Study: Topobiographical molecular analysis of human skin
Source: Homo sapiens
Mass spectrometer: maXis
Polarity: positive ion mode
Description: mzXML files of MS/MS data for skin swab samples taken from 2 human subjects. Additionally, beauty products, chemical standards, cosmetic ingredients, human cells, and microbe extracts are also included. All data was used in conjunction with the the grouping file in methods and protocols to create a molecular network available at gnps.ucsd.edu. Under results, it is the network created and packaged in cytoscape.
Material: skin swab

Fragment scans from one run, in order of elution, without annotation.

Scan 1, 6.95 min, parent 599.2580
133.083 (100), 177.110 (97), 146.094 (65), 255.229 (59), 416.253 (58), 124.080 (49), 108.082 (39), 117.089 (38), 102.066 (36), 168.104 (34)

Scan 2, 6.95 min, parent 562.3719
473.308 (100), 255.192 (66), 327.250 (55), 273.202 (36), 345.259 (36), 177.107 (35), 201.110 (35), 133.084 (34), 329.159 (34), 401.211 (33)

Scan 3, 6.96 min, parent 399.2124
177.089 (100), 105.033 (32), 178.092 (8), 299.158 (3), 227.101 (3), 397.169 (3), 141.054 (3), 106.034 (2), 123.041 (2), 201.111 (2)

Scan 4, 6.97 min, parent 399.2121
177.089 (100), 105.031 (31), 178.092 (13), 106.033 (5), 123.042 (4), 124.044 (3), 396.283 (3), 263.134 (3), 397.342 (3), 145.092 (3)

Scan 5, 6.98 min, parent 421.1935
177.088 (100), 105.034 (84), 281.050 (61), 251.045 (31), 239.142 (30), 133.087 (28), 175.126 (19), 283.061 (19), 131.006 (17), 106.033 (16)

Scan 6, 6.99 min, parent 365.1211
251.044 (100), 252.045 (19), 285.129 (9), 243.094 (8), 215.024 (8), 152.061 (8), 177.090 (7), 164.072 (6), 291.156 (6), 139.049 (6)

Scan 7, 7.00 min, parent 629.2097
133.084 (100), 177.110 (47), 221.136 (40), 168.105 (35), 175.132 (33), 155.096 (25), 124.080 (24), 219.119 (23), 199.126 (23), 108.087 (22)

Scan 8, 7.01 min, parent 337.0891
296.039 (100), 121.097 (88), 177.092 (88), 218.002 (88), 109.145 (85), 127.036 (85), 224.073 (85), 247.081 (85), 251.062 (81), 335.170 (81)

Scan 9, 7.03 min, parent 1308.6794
201.110 (100), 401.215 (65), 273.167 (28), 255.156 (20), 601.317 (15), 129.052 (10), 183.100 (10), 402.220 (10), 473.272 (10), 111.043 (9)

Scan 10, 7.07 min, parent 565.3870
556.896 (100), 177.109 (85), 221.139 (82), 124.079 (75), 265.161 (75), 133.086 (62), 243.146 (47), 168.104 (46), 137.106 (44), 190.117 (42)

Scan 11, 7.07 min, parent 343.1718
163.074 (100), 105.032 (46), 164.076 (12), 181.115 (4), 252.245 (4), 163.136 (3), 178.130 (3), 201.028 (3), 341.259 (3), 115.072 (3)

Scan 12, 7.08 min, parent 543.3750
534.885 (100), 133.084 (88), 243.148 (50), 265.162 (44), 535.386 (44), 535.885 (34), 155.098 (31), 175.134 (30), 273.169 (29), 277.175 (29)

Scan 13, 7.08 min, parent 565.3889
133.084 (100), 562.395 (59), 195.145 (50), 199.121 (47), 221.138 (44), 177.107 (42), 233.176 (42), 563.398 (42), 175.128 (41), 291.219 (39)

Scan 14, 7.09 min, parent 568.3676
221.136 (100), 133.082 (94), 566.415 (76), 146.091 (55), 190.118 (49), 265.165 (46), 397.241 (45), 117.089 (44), 565.913 (39), 177.115 (38)

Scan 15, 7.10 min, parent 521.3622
512.867 (100), 515.352 (78), 265.162 (50), 515.844 (41), 177.112 (41), 243.151 (34), 513.372 (32), 305.752 (30), 177.090 (29), 514.364 (28)

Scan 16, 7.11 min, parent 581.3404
221.136 (100), 133.084 (69), 177.109 (47), 146.089 (28), 157.121 (28), 155.099 (26), 115.072 (24), 168.102 (21), 368.962 (17), 539.396 (17)

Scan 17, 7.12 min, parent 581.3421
133.084 (100), 177.109 (50), 117.089 (37), 102.065 (29), 124.082 (25), 155.095 (21), 221.135 (21), 377.194 (20), 164.103 (19), 243.148 (17)

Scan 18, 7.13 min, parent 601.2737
177.109 (100), 133.085 (87), 124.078 (86), 146.090 (86), 221.136 (64), 102.065 (63), 175.133 (51), 117.091 (45), 168.104 (40), 108.084 (38)

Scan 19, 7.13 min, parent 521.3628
512.873 (100), 108.086 (76), 221.140 (74), 137.106 (68), 491.271 (61), 513.382 (53), 111.042 (51), 177.088 (43), 296.171 (38), 124.073 (36)

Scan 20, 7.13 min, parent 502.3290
491.358 (100), 490.856 (65), 493.333 (62), 499.873 (60), 493.836 (57), 177.089 (51), 500.365 (47), 133.082 (34), 499.369 (34), 491.856 (33)

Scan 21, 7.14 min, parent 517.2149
177.090 (100), 457.173 (63), 105.032 (48), 275.080 (43), 385.117 (40), 439.163 (38), 257.066 (33), 201.110 (27), 273.166 (23), 111.043 (19)

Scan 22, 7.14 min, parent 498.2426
177.089 (100), 201.110 (46), 401.214 (24), 328.185 (20), 105.033 (19), 273.168 (16), 228.133 (14), 473.271 (12), 129.053 (10), 111.042 (10)

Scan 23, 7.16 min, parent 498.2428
177.089 (100), 201.110 (56), 111.043 (28), 328.185 (28), 273.167 (24), 401.216 (19), 178.092 (18), 228.132 (15), 129.053 (15), 473.270 (13)

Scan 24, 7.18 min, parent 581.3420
155.095 (100), 133.084 (70), 177.110 (59), 117.090 (44), 221.136 (44), 265.161 (40), 124.078 (35), 199.126 (32), 175.128 (25), 579.343 (24)

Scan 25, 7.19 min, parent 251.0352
233.035 (100), 152.059 (92), 222.110 (31), 152.036 (30), 155.059 (27), 168.051 (26), 232.014 (24), 159.038 (22), 153.065 (21), 168.069 (21)

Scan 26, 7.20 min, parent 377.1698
251.044 (100), 252.048 (12), 269.054 (11), 152.058 (5), 175.014 (4), 183.175 (4), 253.056 (4), 153.066 (3), 215.024 (3), 251.132 (3)

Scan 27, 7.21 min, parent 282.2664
265.249 (100), 247.237 (78), 149.132 (58), 135.115 (51), 125.094 (43), 156.135 (43), 97.102 (40), 111.117 (37), 114.089 (37), 109.098 (33)

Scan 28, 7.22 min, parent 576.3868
341.266 (100), 415.230 (48), 487.324 (46), 559.385 (37), 111.043 (35), 129.053 (27), 215.127 (26), 255.195 (22), 488.324 (22), 177.110 (21)

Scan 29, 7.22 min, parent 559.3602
341.266 (100), 215.126 (41), 415.232 (27), 255.193 (27), 201.111 (22), 273.165 (21), 343.168 (19), 342.270 (19), 416.228 (17), 327.249 (17)

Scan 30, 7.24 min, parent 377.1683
251.045 (100), 252.046 (21), 153.063 (10), 152.060 (8), 235.049 (7), 234.035 (7), 175.013 (6), 105.029 (5), 160.133 (5), 250.823 (5)

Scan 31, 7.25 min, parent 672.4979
133.084 (100), 177.109 (89), 221.137 (39), 655.492 (38), 124.079 (29), 199.124 (26), 243.151 (24), 265.163 (22), 117.089 (21), 102.066 (20)

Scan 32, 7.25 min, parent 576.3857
341.265 (100), 559.381 (92), 541.373 (74), 415.232 (65), 111.044 (57), 401.212 (50), 101.057 (35), 342.265 (32), 560.382 (32), 273.167 (31)

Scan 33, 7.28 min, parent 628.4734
611.470 (100), 133.084 (62), 612.477 (35), 177.110 (30), 221.137 (27), 329.302 (22), 146.090 (19), 199.125 (19), 285.277 (17), 415.250 (15)

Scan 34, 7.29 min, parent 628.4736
611.471 (100), 177.110 (38), 612.476 (36), 133.085 (29), 221.136 (25), 102.067 (24), 265.164 (21), 415.251 (20), 285.273 (17), 124.078 (16)

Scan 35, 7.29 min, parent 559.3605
341.267 (100), 415.232 (50), 327.250 (49), 273.169 (48), 541.371 (44), 215.125 (31), 274.169 (24), 401.215 (24), 111.042 (24), 542.375 (22)

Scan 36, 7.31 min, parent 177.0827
105.033 (100), 123.041 (25), 106.034 (22), 175.134 (12), 124.049 (9)

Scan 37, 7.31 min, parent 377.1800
177.089 (100), 105.033 (57), 251.044 (29), 178.092 (17), 232.077 (13), 183.099 (13), 255.157 (12), 201.110 (12), 111.043 (11), 250.082 (11)

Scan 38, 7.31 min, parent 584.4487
567.444 (100), 568.447 (59), 582.365 (35), 581.364 (30), 133.085 (29), 371.228 (26), 569.452 (20), 285.276 (16), 177.110 (15), 221.136 (14)

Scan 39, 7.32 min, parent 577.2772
177.090 (100), 341.267 (70), 273.168 (61), 105.031 (55), 541.372 (44), 401.217 (42), 559.383 (37), 343.278 (24), 111.043 (22), 201.111 (18)

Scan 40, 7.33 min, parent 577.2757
341.266 (100), 273.168 (60), 401.215 (52), 541.371 (45), 559.381 (30), 342.269 (25), 359.277 (22), 111.043 (20), 201.111 (17), 129.054 (12)

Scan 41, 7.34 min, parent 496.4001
479.393 (100), 480.394 (30), 283.172 (18), 133.084 (18), 177.110 (14), 221.136 (10), 285.277 (10), 481.396 (8), 197.225 (7), 330.304 (7)

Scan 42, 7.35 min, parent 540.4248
523.415 (100), 177.113 (83), 524.420 (70), 133.084 (46), 327.197 (42), 329.302 (30), 285.279 (30), 481.390 (30), 221.137 (27), 525.427 (23)

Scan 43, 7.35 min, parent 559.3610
341.266 (100), 273.166 (77), 401.213 (38), 342.269 (34), 541.375 (27), 201.111 (22), 274.174 (18), 402.216 (16), 111.042 (16), 542.377 (15)

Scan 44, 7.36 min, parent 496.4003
479.392 (100), 133.084 (27), 177.112 (21), 283.171 (20), 480.395 (19), 285.277 (16), 329.304 (9), 177.088 (8), 284.175 (7), 481.396 (6)

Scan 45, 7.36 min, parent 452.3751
435.366 (100), 239.147 (32), 133.084 (21), 436.367 (18), 285.277 (11), 437.368 (9), 177.111 (9), 413.184 (8), 240.151 (7), 195.120 (6)

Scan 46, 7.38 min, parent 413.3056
273.026 (100), 291.036 (13), 274.032 (12), 177.088 (8), 253.057 (7), 128.058 (7), 292.050 (6), 293.249 (6), 153.050 (6), 227.127 (6)

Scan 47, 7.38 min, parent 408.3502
251.045 (100), 391.339 (39), 195.120 (16), 392.345 (14), 252.048 (9), 152.059 (5), 196.126 (4), 177.109 (4), 153.068 (4), 253.049 (4)

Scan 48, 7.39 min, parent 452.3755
413.181 (100), 435.366 (68), 251.045 (61), 273.027 (33), 259.241 (20), 414.183 (17), 239.150 (15), 133.084 (13), 285.280 (12), 177.111 (11)

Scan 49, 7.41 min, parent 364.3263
151.096 (100), 347.314 (70), 133.085 (55), 244.102 (36), 303.282 (36), 105.033 (34), 325.011 (32), 134.087 (25), 361.035 (25), 343.026 (25)

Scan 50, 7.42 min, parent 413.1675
273.027 (100), 274.028 (16), 291.036 (11), 177.089 (6), 275.034 (5), 152.058 (2), 119.084 (2)

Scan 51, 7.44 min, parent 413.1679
273.027 (100), 274.031 (20), 291.039 (5), 227.121 (3), 254.063 (3), 253.056 (3), 275.026 (3), 347.123 (3), 252.044 (3), 314.047 (3)

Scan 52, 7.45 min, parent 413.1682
273.027 (100), 274.030 (18), 253.050 (5), 291.038 (4), 227.127 (4), 177.091 (4), 252.050 (2), 275.031 (2)

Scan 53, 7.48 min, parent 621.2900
105.031 (100), 417.185 (92), 146.090 (63), 177.090 (47), 133.085 (41), 117.091 (36), 124.079 (36), 221.137 (34), 199.120 (34), 177.106 (30)

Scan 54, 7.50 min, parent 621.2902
177.089 (100), 105.031 (57), 617.790 (53), 233.075 (32), 221.135 (31), 618.794 (30), 199.123 (28), 618.292 (26), 133.083 (24), 417.184 (23)

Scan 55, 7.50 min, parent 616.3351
377.194 (100), 177.089 (59), 378.198 (27), 105.032 (22), 599.331 (19), 201.108 (15), 275.075 (13), 111.042 (12), 123.042 (8), 257.068 (7)

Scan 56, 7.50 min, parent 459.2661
319.129 (100), 145.121 (34), 320.132 (14), 175.015 (12), 457.346 (11), 263.063 (8), 146.125 (7), 248.010 (6), 415.194 (6), 187.109 (6)

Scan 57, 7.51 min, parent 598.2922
377.194 (100), 595.379 (78), 177.089 (65), 596.382 (48), 378.197 (22), 201.110 (16), 105.032 (14), 328.183 (12), 273.168 (11), 401.212 (9)

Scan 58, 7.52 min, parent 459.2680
319.129 (100), 145.120 (77), 175.013 (34), 320.132 (19), 457.294 (19), 263.067 (14), 201.028 (14), 306.022 (11), 146.125 (10), 457.250 (9)

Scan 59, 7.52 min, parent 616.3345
377.194 (100), 177.088 (40), 378.198 (24), 599.329 (23), 105.032 (16), 133.083 (15), 405.235 (8), 477.287 (8), 111.043 (7), 178.095 (7)

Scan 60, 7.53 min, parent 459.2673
319.129 (100), 145.121 (45), 175.013 (24), 263.066 (10), 457.253 (10), 320.131 (8), 457.297 (6), 201.031 (5), 228.019 (4), 321.134 (4)

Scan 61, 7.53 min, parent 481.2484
341.109 (100), 283.175 (49), 194.951 (42), 413.175 (42), 342.110 (38), 466.376 (37), 133.083 (31), 307.019 (31), 365.138 (28), 117.094 (27)

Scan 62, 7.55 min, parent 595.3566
133.085 (100), 137.103 (67), 124.079 (66), 377.191 (66), 502.855 (64), 177.089 (53), 221.139 (50), 146.093 (44), 177.110 (43), 111.041 (36)

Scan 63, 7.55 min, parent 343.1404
163.073 (100), 105.032 (42), 164.078 (15), 103.120 (8), 279.882 (7), 227.059 (6), 256.074 (6), 265.157 (5), 267.051 (5), 285.034 (5)

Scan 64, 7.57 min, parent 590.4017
573.398 (100), 555.387 (92), 341.267 (79), 301.199 (59), 556.393 (52), 429.245 (43), 133.084 (34), 574.401 (34), 101.060 (30), 342.270 (28)

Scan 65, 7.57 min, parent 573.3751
341.264 (100), 429.244 (53), 555.385 (44), 301.198 (37), 215.127 (29), 129.051 (23), 355.281 (22), 133.084 (21), 124.079 (20), 342.272 (18)

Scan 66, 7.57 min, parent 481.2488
236.126 (100), 341.104 (58), 479.337 (51), 141.106 (39), 133.087 (36), 326.977 (35), 413.181 (35), 479.238 (35), 157.121 (33), 185.115 (33)

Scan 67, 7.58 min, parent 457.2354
413.179 (100), 319.126 (48), 414.188 (42), 145.121 (33), 175.017 (16), 415.188 (15), 177.088 (14), 217.195 (10), 371.028 (9), 168.099 (9)

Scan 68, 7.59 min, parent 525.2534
385.116 (100), 135.079 (71), 386.124 (27), 291.077 (26), 200.167 (22), 292.080 (19), 177.090 (19), 387.214 (17), 107.048 (16), 145.119 (16)

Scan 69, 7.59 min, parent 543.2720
385.117 (100), 527.367 (52), 135.078 (43), 386.122 (31), 528.381 (25), 145.122 (24), 102.067 (21), 177.089 (21), 251.042 (19), 303.670 (17)

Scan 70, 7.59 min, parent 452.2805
177.089 (100), 105.032 (30), 413.182 (18), 251.045 (13), 178.093 (13), 313.235 (11), 129.053 (9), 414.186 (3), 435.277 (3), 111.041 (3)

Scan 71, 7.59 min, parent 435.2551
177.089 (100), 105.031 (22), 178.092 (12), 313.234 (12), 129.052 (8), 123.043 (5), 251.042 (5), 101.058 (4), 314.235 (3), 252.046 (3)

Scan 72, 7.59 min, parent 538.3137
177.089 (100), 199.168 (99), 377.192 (31), 105.031 (23), 399.269 (21), 200.172 (20), 178.094 (18), 378.199 (11), 385.119 (8), 400.275 (7)

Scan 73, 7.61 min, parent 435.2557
177.089 (100), 105.032 (22), 178.092 (15), 313.234 (13), 129.053 (12), 111.042 (7), 155.009 (3), 179.093 (3), 251.045 (2), 106.035 (2)

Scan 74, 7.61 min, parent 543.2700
385.119 (100), 527.370 (69), 135.078 (52), 107.047 (36), 457.254 (30), 145.121 (29), 177.107 (29), 387.215 (26), 498.495 (24), 105.031 (23)

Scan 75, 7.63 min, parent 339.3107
337.103 (100), 163.069 (7), 257.247 (7), 332.222 (7), 105.031 (6), 321.317 (6), 331.210 (5), 258.124 (4), 205.118 (4), 195.181 (4)

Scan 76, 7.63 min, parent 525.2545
385.118 (100), 135.079 (38), 386.120 (22), 107.047 (18), 387.123 (14), 291.078 (13), 522.219 (9), 145.121 (9), 403.128 (7), 251.045 (5)

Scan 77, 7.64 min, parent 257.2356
103.075 (100), 153.124 (84), 163.147 (80), 139.111 (71), 159.138 (57), 97.099 (56), 181.156 (56), 233.207 (56), 187.168 (53), 111.116 (49)

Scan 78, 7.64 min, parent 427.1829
273.027 (100), 274.029 (15), 411.351 (12), 189.132 (9), 245.150 (8), 255.219 (8), 221.045 (8), 381.346 (8), 135.025 (7), 159.063 (7)

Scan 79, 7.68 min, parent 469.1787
177.201 (100), 379.342 (52), 105.099 (51), 257.232 (44), 439.435 (41), 427.464 (39), 123.122 (29), 275.252 (25), 380.350 (23), 457.462 (23)

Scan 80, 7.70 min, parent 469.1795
449.664 (100), 177.200 (64), 427.470 (45), 105.098 (43), 450.670 (41), 466.702 (40), 257.229 (35), 379.347 (29), 428.472 (29), 439.438 (26)

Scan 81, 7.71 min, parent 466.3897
449.664 (100), 427.469 (42), 239.299 (38), 177.202 (35), 105.098 (22), 177.223 (22), 133.168 (22), 450.670 (18), 252.206 (12), 183.224 (11)

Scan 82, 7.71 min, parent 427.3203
273.111 (100), 222.180 (97), 241.181 (28), 307.357 (27), 425.468 (24), 223.187 (23), 407.491 (20), 369.255 (16), 95.110 (15), 237.186 (15)

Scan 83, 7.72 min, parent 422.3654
251.123 (100), 405.484 (86), 195.182 (39), 406.486 (25), 252.128 (13), 177.165 (12), 222.181 (11), 407.490 (10), 337.207 (9), 196.183 (8)

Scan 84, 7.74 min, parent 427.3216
273.028 (100), 425.282 (48), 122.103 (42), 253.051 (40), 274.030 (38), 313.202 (30), 157.121 (29), 137.134 (28), 154.071 (27), 235.247 (27)

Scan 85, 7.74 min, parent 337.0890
245.094 (100), 120.881 (96), 149.127 (92), 189.003 (92), 199.165 (92), 124.985 (88), 207.064 (88), 327.222 (88), 117.066 (84), 319.062 (80)

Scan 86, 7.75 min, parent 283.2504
247.239 (100), 265.250 (69), 163.146 (53), 153.126 (37), 121.100 (36), 135.115 (35), 248.245 (32), 181.158 (28), 139.109 (26), 149.133 (25)

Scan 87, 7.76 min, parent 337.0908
321.206 (100), 107.069 (97), 233.090 (79), 185.010 (76), 254.245 (76), 119.086 (70), 251.135 (67), 318.296 (64), 113.940 (61), 150.065 (61)

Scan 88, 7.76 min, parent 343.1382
163.074 (100), 105.033 (54), 164.078 (14), 341.268 (11), 339.211 (9), 134.094 (6), 153.092 (6), 195.134 (6), 341.306 (5), 177.158 (5)

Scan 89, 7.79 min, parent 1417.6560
1413.757 (100), 1414.759 (75), 201.110 (72), 1412.757 (71), 401.214 (65), 177.089 (49), 377.194 (45), 273.165 (29), 256.162 (28), 1415.757 (27)

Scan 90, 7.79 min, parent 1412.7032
201.109 (100), 177.089 (97), 273.164 (75), 401.216 (69), 377.194 (61), 577.294 (47), 601.322 (46), 183.099 (43), 255.158 (41), 378.196 (41)

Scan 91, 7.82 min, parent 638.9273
636.472 (100), 637.425 (54), 117.087 (45), 137.105 (42), 628.464 (41), 199.120 (39), 233.171 (36), 124.076 (34), 627.960 (34), 636.980 (33)

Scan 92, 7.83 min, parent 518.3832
483.364 (100), 227.126 (67), 484.370 (61), 313.270 (42), 245.137 (34), 228.131 (13), 246.139 (13), 178.088 (10), 177.088 (10), 125.094 (9)

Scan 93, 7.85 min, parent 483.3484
239.232 (100), 227.125 (92), 189.109 (57), 119.045 (56), 171.097 (39), 464.417 (38), 109.099 (36), 141.113 (34), 261.190 (34), 267.194 (33)

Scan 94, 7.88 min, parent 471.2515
455.374 (100), 313.273 (56), 217.140 (36), 456.374 (36), 175.015 (31), 456.367 (20), 153.092 (17), 159.116 (17), 171.119 (17), 201.111 (17)

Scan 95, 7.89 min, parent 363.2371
149.021 (100), 163.073 (57), 164.078 (44), 243.098 (32), 121.027 (26), 93.032 (22), 150.024 (17), 105.031 (16), 265.144 (16), 106.036 (14)

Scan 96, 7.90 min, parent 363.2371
149.022 (100), 163.073 (28), 164.077 (20), 105.031 (17), 121.027 (14), 167.033 (13), 150.024 (12), 151.024 (9), 247.132 (7), 361.238 (6)

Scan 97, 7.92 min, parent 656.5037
639.502 (100), 640.504 (34), 133.084 (30), 177.111 (28), 221.136 (24), 313.308 (15), 415.253 (14), 357.332 (11), 309.186 (9), 175.131 (8)

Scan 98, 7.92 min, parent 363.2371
149.021 (100), 164.076 (18), 105.033 (12), 163.074 (12), 243.092 (9), 361.239 (8), 106.036 (7), 150.024 (7), 265.143 (6), 121.027 (6)

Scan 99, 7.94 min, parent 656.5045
639.501 (100), 133.084 (25), 640.507 (25), 177.110 (23), 221.137 (18), 117.090 (11), 155.097 (10), 175.133 (9), 353.217 (8), 313.308 (8)

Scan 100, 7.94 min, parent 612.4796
595.477 (100), 596.480 (33), 177.109 (12), 313.307 (12), 597.485 (9), 133.084 (9), 371.226 (9), 265.166 (6), 105.031 (6), 221.136 (5)

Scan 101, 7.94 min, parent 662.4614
133.084 (100), 177.110 (75), 117.089 (51), 175.131 (47), 131.068 (33), 298.169 (32), 199.124 (28), 204.146 (28), 265.163 (26), 243.156 (26)

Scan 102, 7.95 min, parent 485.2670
445.370 (100), 141.111 (82), 177.105 (71), 108.086 (68), 165.021 (68), 261.122 (66), 448.396 (61), 161.126 (58), 201.117 (58), 203.132 (58)

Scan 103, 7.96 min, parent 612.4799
595.477 (100), 596.478 (45), 133.084 (26), 371.225 (20), 177.109 (11), 313.307 (11), 597.480 (9), 117.089 (8), 221.138 (7), 357.335 (6)

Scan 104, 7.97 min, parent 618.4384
221.137 (100), 133.085 (85), 177.112 (80), 108.082 (78), 177.088 (67), 615.512 (65), 289.168 (61), 347.160 (61), 117.086 (57), 157.122 (54)

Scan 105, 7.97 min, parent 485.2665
178.090 (100), 105.029 (68), 253.212 (31), 179.094 (29), 469.013 (27), 112.089 (26), 133.086 (24), 223.134 (24), 355.305 (24), 222.036 (23)

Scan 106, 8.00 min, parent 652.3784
177.090 (100), 313.235 (73), 377.193 (61), 105.032 (31), 178.092 (19), 513.341 (17), 635.378 (16), 201.110 (15), 314.239 (15), 337.098 (13)

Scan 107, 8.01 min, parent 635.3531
177.089 (100), 313.236 (61), 377.193 (57), 178.092 (22), 378.193 (20), 105.031 (17), 199.125 (17), 314.240 (17), 201.109 (16), 111.043 (14)

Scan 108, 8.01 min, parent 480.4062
177.090 (100), 463.397 (54), 464.401 (17), 239.147 (13), 178.093 (11), 341.266 (9), 105.032 (9), 133.084 (8), 269.209 (5), 313.307 (3)

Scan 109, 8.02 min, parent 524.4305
507.423 (100), 508.425 (36), 283.173 (19), 133.084 (11), 177.109 (9), 313.307 (8), 221.136 (6), 509.426 (4), 357.332 (4), 463.397 (4)

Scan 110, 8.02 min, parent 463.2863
177.089 (100), 105.032 (16), 341.266 (11), 178.092 (9), 239.147 (9), 133.085 (6), 129.052 (3), 123.043 (2), 342.272 (2), 269.208 (2)

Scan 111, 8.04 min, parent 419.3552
195.121 (100), 133.083 (43), 417.186 (34), 225.255 (17), 151.095 (14), 113.131 (12), 196.128 (10), 313.307 (8), 307.266 (7), 177.109 (7)

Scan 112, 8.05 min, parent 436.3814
419.371 (100), 195.121 (35), 420.373 (27), 133.084 (16), 177.110 (8), 313.308 (5), 196.125 (4), 421.377 (3), 269.276 (2)

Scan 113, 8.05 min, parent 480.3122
177.089 (100), 178.092 (14), 105.032 (13), 341.266 (9), 269.210 (6), 129.052 (5), 463.300 (4), 342.270 (3), 463.397 (3), 270.210 (2)

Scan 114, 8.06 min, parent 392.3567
151.095 (100), 375.344 (92), 133.084 (21), 376.348 (21), 251.044 (7), 152.098 (7), 313.308 (6), 155.175 (5), 125.131 (4), 225.258 (4)

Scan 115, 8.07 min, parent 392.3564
151.094 (100), 375.346 (75), 133.085 (23), 251.044 (14), 177.092 (10), 377.351 (9), 376.346 (9), 195.119 (9), 313.303 (9), 225.257 (7)

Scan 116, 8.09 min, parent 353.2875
295.284 (100), 351.207 (89), 331.299 (51), 177.105 (49), 151.094 (43), 153.124 (43), 225.080 (42), 231.115 (42), 129.067 (40), 312.329 (38)

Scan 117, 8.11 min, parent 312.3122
149.057 (100), 105.032 (38), 310.300 (25), 199.148 (24), 150.062 (21), 266.992 (21), 116.982 (19), 133.096 (19), 203.061 (18), 233.184 (18)

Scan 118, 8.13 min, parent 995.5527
777.401 (100), 201.109 (97), 869.438 (54), 991.631 (51), 177.089 (46), 249.116 (45), 523.273 (39), 992.645 (39), 105.032 (38), 455.224 (38)
